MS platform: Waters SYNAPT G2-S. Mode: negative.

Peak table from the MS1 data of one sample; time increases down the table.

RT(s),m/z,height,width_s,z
591,662.726,5.6e2,40,-
591,578.769,5.1e2,40,-
591,170.943,4.9e2,45,-
591,433.181,4.6e2,89,-
591,578.858,3.7e2,37,-
591,223.839,3.7e2,32,-
591,814.758,3.5e2,48,-
591,321.207,3.4e2,20,-
591,332.841,3.1e2,45,-
591,428.827,2.5e2,40,-
591,834.746,2.5e2,40,-
591,392.872,2.3e2,36,-
591,732.721,2.3e2,32,-
591,240.833,1.9e2,45,-
596,201.857,6.3e2,65,-
596,798.703,5.8e2,43,-
596,442.799,5.0e2,52,-
596,338.756,3.8e2,20,-
596,154.947,3.6e2,169,-
596,816.756,3.3e2,60,-
596,334.916,3.1e2,35,-
596,453.916,2.1e2,33,-
596,714.827,1.8e2,25,-
599,432.187,6.7e2,45,-
599,526.752,5.9e2,20,-
599,374.804,5.1e2,20,-
599,142.928,5.0e2,68,-
599,500.827,4.4e2,36,-
599,730.804,3.8e2,89,-
599,552.768,3.3e2,48,-
599,198.863,3.2e2,56,-
599,766.759,3.1e2,56,-
599,125.929,3.0e2,96,-
599,239.066,2.9e2,84,-
599,254.807,2.8e2,80,-
599,754.706,2.5e2,36,-
599,184.863,2.4e2,56,-
599,828.654,2.2e2,61,-
599,637.799,2.2e2,40,-
602,416.871,9.6e2,45,-
602,730.710,4.2e2,65,-
602,842.687,3.4e2,61,-
602,401.909,2.5e2,48,-
607,244.974,6.7e2,32,-
611,280.894,5.6e2,81,-
611,102.932,5.6e2,76,-
611,714.728,3.5e2,43,-
611,238.813,3.4e2,92,-
611,684.719,2.8e2,48,-
615,212.909,9.3e2,101,-
615,312.832,6.6e2,69,-
615,364.856,5.1e2,28,-
615,236.959,4.4e2,25,-
615,100.925,4.1e2,28,-
615,407.184,3.0e2,64,-
615,296.869,2.8e2,84,-
615,374.817,2.3e2,23,-
615,546.830,2.2e2,44,-
615,129.928,2.1e2,25,-
615,815.767,1.7e2,32,-
619,764.746,3.6e2,73,-
619,263.957,2.6e2,56,-
619,213.036,2.3e2,20,-
619,417.869,1.8e2,32,-
619,789.696,1.6e2,36,-
619,840.686,1.5e2,87,-
624,348.882,7.7e2,64,-
624,369.168,5.9e2,15,-
624,196.946,4.8e2,60,-
624,470.890,3.4e2,56,-
624,183.010,3.2e2,48,-
624,460.857,3.1e2,41,-
624,353.196,2.5e2,53,-
624,405.058,2.1e2,16,-
624,838.689,1.8e2,25,-
624,448.813,1.6e2,40,-
627,736.748,2.9e2,25,-
627,334.917,2.7e2,53,-
627,444.884,2.4e2,49,-
627,128.035,2.4e2,64,-
627,768.682,2.3e2,32,-
627,728.722,2.2e2,51,-
627,806.729,2.2e2,23,-
627,202.856,2.1e2,63,-
627,538.878,1.8e2,20,-
631,416.865,5.9e2,40,-
631,433.053,3.8e2,28,-
631,328.808,3.6e2,41,-
631,323.102,3.0e2,16,-
631,246.036,2.9e2,33,-
631,469.103,2.8e2,28,-
631,101.941,2.7e2,76,-
631,684.731,2.7e2,53,-
631,810.669,1.7e2,16,-
631,295.153,1.5e2,28,-
635,516.805,6.1e2,36,-
635,141.923,4.8e2,92,-
635,762.753,4.5e2,25,-
635,738.740,3.5e2,48,-
639,365.135,8.4e2,43,-
639,516.797,3.9e2,72,-
639,401.905,3.4e2,36,-
639,172.957,3.1e2,33,-
639,374.814,2.5e2,64,-
639,673.848,1.8e2,35,-
639,740.743,1.7e2,25,-
639,202.881,1.3e2,33,-
643,584.798,5.3e2,64,-
643,187.096,3.6e2,21,-
643,100.925,3.3e2,44,-
643,225.954,2.6e2,23,-
643,233.151,2.0e2,48,-
647,348.891,1.0e3,28,-
647,129.929,1.4e2,36,-
652,778.714,5.2e2,48,-
652,628.774,3.6e2,81,-
652,605.862,2.5e2,53,-
655,594.831,4.2e2,71,-
655,570.813,4.0e2,23,-
655,364.853,3.9e2,28,-
655,622.830,3.8e2,99,-
655,528.841,3.7e2,15,-
655,392.867,3.2e2,28,-
659,437.212,3.0e2,16,-
659,794.701,2.8e2,33,-
659,233.970,2.7e2,92,-
659,448.829,2.2e2,43,-
659,810.739,2.1e2,40,-
659,721.768,2.0e2,31,-
659,644.750,1.7e2,40,-
663,490.800,3.7e2,59,-
663,652.765,3.6e2,71,-
663,642.750,3.3e2,77,-
663,502.836,2.6e2,31,-
667,432.840,5.8e2,40,-
667,516.810,4.5e2,36,-
667,149.995,2.5e2,72,-
667,849.703,1.7e2,16,-
667,311.197,1.3e2,40,-
671,157.011,6.7e2,48,-
671,680.785,4.3e2,145,-
671,402.899,3.9e2,43,-
671,280.907,3.8e2,51,-
671,696.766,3.7e2,51,-
671,724.854,2.7e2,81,-
671,773.778,2.7e2,72,-
671,822.750,2.5e2,64,-
671,294.178,2.0e2,53,-
671,674.838,1.9e2,40,-
671,516.818,1.7e2,25,-
675,652.783,6.0e2,43,-
675,730.710,1.8e2,36,-
680,790.741,3.6e2,20,-
680,528.839,3.0e2,36,-
680,318.947,3.0e2,117,-
680,664.814,1.9e2,41,-
680,167.031,1.4e2,48,-
680,333.936,1.2e2,28,-
683,406.847,5.1e2,64,-
683,209.077,4.4e2,112,-
683,324.883,3.8e2,36,-
683,418.878,3.0e2,31,-
683,814.672,2.7e2,44,-
683,299.155,1.6e2,28,-
686,748.768,3.8e2,64,-
686,537.876,2.6e2,104,-
686,831.731,2.4e2,28,-
686,179.055,2.0e2,61,-
686,834.736,1.7e2,36,-
686,225.955,1.1e2,40,-
691,846.712,6.3e2,25,-
691,448.811,2.4e2,56,-
691,407.178,1.8e2,33,-
695,237.943,4.6e2,36,-
695,638.797,3.3e2,48,-
695,644.749,3.1e2,16,-
695,684.724,2.4e2,33,-
695,832.774,2.3e2,44,-
695,408.843,2.3e2,96,-
695,272.875,2.0e2,53,-
695,501.840,1.6e2,28,-
699,299.145,3.9e2,25,-
699,246.036,2.4e2,61,-
699,386.931,1.2e2,33,-
703,402.901,4.0e2,84,-
703,292.983,3.9e2,64,-
703,810.670,3.1e2,105,-
703,721.774,2.7e2,28,-
703,532.783,2.7e2,44,-
703,444.882,2.5e2,56,-
703,805.735,2.0e2,44,-
708,600.760,4.3e2,53,-
708,764.743,4.1e2,76,-
708,224.996,2.2e2,41,-
711,638.812,3.4e2,33,-
711,768.689,2.7e2,28,-
711,705.792,2.7e2,76,-
711,492.804,2.1e2,76,-
711,606.858,2.1e2,20,-
711,670.741,1.5e2,36,-
714,128.959,6.0e2,129,-
714,560.789,3.9e2,96,-
714,752.717,3.4e2,72,-
714,321.206,2.6e2,36,-
714,728.709,2.4e2,99,-
714,197.990,2.2e2,100,-
714,434.848,2.2e2,44,-
714,114.990,2.0e2,44,-
714,822.738,1.4e2,31,-
719,830.731,6.0e2,124,-
719,812.675,3.1e2,72,-
719,621.842,2.9e2,40,-
719,576.764,2.8e2,81,-
719,784.671,1.8e2,16,-
723,626.777,7.0e2,41,-
723,738.739,5.7e2,68,-
723,502.831,3.7e2,89,-
723,220.954,3.0e2,59,-
723,134.061,2.2e2,117,-
723,506.780,1.9e2,36,-
723,721.763,1.9e2,41,-
727,279.160,5.1e2,43,-
727,271.062,4.1e2,91,-
727,151.012,3.5e2,163,-
727,349.906,2.7e2,53,-
727,780.762,2.0e2,41,-
731,381.225,1.0e3,31,-
731,486.860,5.7e2,56,-
731,340.860,2.3e2,76,-
731,236.960,2.1e2,36,-
731,142.928,2.0e2,33,-
736,838.666,2.9e2,56,-
736,213.038,2.3e2,41,-
736,233.969,2.2e2,69,-
736,181.991,2.1e2,84,-
736,167.033,2.1e2,36,-
736,417.895,2.0e2,25,-
736,428.955,1.7e2,56,-
739,356.155,3.8e2,92,-
739,360.969,3.4e2,76,-
739,364.867,3.2e2,64,-
739,848.749,2.8e2,20,-
739,602.766,2.3e2,59,-
739,847.705,2.1e2,68,-
739,512.914,2.0e2,28,-
739,792.725,1.8e2,48,-
742,794.696,4.2e2,99,-
742,448.819,3.1e2,72,-
742,724.762,2.2e2,23,-
742,128.036,2.1e2,28,-
742,296.884,2.1e2,40,-
742,532.792,1.9e2,31,-
742,846.728,1.8e2,48,-
747,178.050,8.1e2,269,-
747,187.096,4.2e2,48,-
747,138.019,4.1e2,92,-
747,353.194,2.3e2,87,-
747,318.950,2.1e2,36,-
747,444.928,1.9e2,41,-
751,389.155,6.9e2,36,-
751,712.735,4.8e2,64,-
751,338.861,4.5e2,44,-
751,121.029,4.5e2,68,-
751,350.892,2.8e2,79,-
751,100.925,2.7e2,53,-
751,172.941,2.1e2,28,-
751,341.002,2.1e2,28,-
751,201.858,1.4e2,40,-
755,401.906,3.7e2,61,-
755,730.804,2.2e2,25,-
759,250.143,4.8e2,20,-
759,502.836,4.3e2,77,-
759,705.799,3.7e2,48,-
759,684.728,3.3e2,89,-
759,165.978,2.8e2,152,-
759,137.024,2.6e2,172,-
759,824.747,2.4e2,40,-
759,244.974,2.4e2,56,-
759,246.035,2.1e2,51,-
759,233.152,2.1e2,41,-
759,450.824,1.6e2,36,-
764,254.903,6.3e2,127,-
764,364.863,5.6e2,112,-
764,642.751,4.2e2,109,-
764,516.801,3.8e2,20,-
764,213.035,3.4e2,43,-
764,142.996,2.6e2,44,-
764,197.962,2.2e2,68,-
764,263.957,2.1e2,120,-
764,144.045,2.1e2,97,-
764,680.834,1.5e2,23,-
767,418.874,4.8e2,153,-
767,492.802,3.5e2,12,-
767,600.758,3.4e2,36,-
767,154.947,3.2e2,84,-
767,754.706,3.0e2,36,-
767,422.820,2.7e2,56,-
767,842.750,2.6e2,28,-
767,783.732,2.4e2,43,-
767,137.891,1.8e2,196,-
770,752.709,4.2e2,41,-
770,409.304,4.1e2,88,-
770,196.023,3.4e2,97,-
770,448.822,2.3e2,25,-
770,838.720,2.2e2,68,-
770,376.938,1.2e2,40,-
775,668.748,5.9e2,40,-
775,239.065,4.0e2,56,-
779,279.160,1.1e3,28,-
779,141.923,4.0e2,76,-
779,256.899,2.4e2,43,-
783,135.894,6.5e2,112,-
783,377.155,3.7e2,32,-
783,569.825,3.7e2,64,-
787,395.124,4.7e2,36,-
787,796.691,3.9e2,124,-
787,434.848,3.5e2,51,-
787,485.860,3.0e2,36,-
792,694.762,1.0e3,36,-
792,183.010,8.7e2,43,-
792,425.250,7.5e2,20,-
792,516.808,7.0e2,71,-
792,333.933,4.5e2,28,-
792,735.050,4.2e2,12,-
792,531.094,4.2e2,35,-
792,182.920,3.8e2,63,-
792,569.835,3.4e2,25,-
792,836.660,2.9e2,53,-
792,560.790,2.8e2,45,-
792,763.745,2.7e2,32,-
792,642.744,2.5e2,28,-
792,812.664,2.4e2,35,-
792,185.006,2.2e2,56,-
795,622.829,9.8e2,20,-
795,280.904,9.8e2,137,-
795,321.206,9.4e2,32,-
795,778.720,8.8e2,45,-
795,334.915,7.9e2,20,-
795,668.753,7.8e2,56,-
795,474.832,7.4e2,40,-
795,780.718,7.3e2,48,-
795,820.696,7.3e2,56,-
795,558.791,7.1e2,53,-
795,515.121,6.8e2,20,-
795,848.746,6.5e2,20,1
795,212.909,6.2e2,28,-
795,544.816,6.1e2,20,-
795,628.776,5.8e2,20,-
795,586.791,5.6e2,20,-
795,324.886,5.4e2,79,-
795,447.135,5.2e2,20,-
795,180.923,4.5e2,106,-
795,125.928,4.5e2,45,-
795,350.888,4.5e2,96,-
795,490.807,4.2e2,40,-
795,392.870,4.1e2,25,-
795,583.106,4.0e2,28,-
795,476.831,3.9e2,124,-
795,738.728,3.8e2,35,-
795,337.201,2.7e2,45,-
795,683.034,2.7e2,28,-
795,667.064,2.5e2,20,-
795,803.033,2.3e2,25,-
799,402.903,1.1e3,17,-
799,730.800,1.0e3,20,-
799,458.860,1.0e3,20,-
799,469.891,1.0e3,12,-
799,537.876,9.7e2,17,-
799,626.776,9.6e2,25,-
799,570.819,9.5e2,32,-
799,825.791,9.3e2,12,1
799,764.746,9.1e2,20,-
799,816.756,9.1e2,20,-
799,594.827,8.7e2,17,-
799,322.888,8.3e2,165,-
799,240.926,7.5e2,25,-
799,848.707,7.1e2,17,-
799,612.801,6.8e2,20,-
799,680.788,6.4e2,17,-
799,822.747,5.7e2,12,-
799,843.732,5.6e2,17,1
799,418.877,5.5e2,20,-
799,780.766,5.5e2,17,-
799,835.750,5.2e2,17,1
799,351.216,5.0e2,15,-
799,807.769,4.3e2,17,-
799,847.720,3.6e2,17,-
804,129.975,9.3e2,65,-
804,410.855,3.7e2,32,-
804,358.840,2.7e2,28,-
807,134.865,8.4e2,43,-
807,129.936,8.3e2,12,-
807,146.923,8.3e2,28,-
807,136.862,6.4e2,25,-
807,188.941,6.3e2,12,-
807,235.906,4.7e2,20,-
807,191.917,3.3e2,23,-
812,114.934,1.1e3,21,-
812,304.867,3.8e2,28,-
815,173.870,7.5e2,20,-
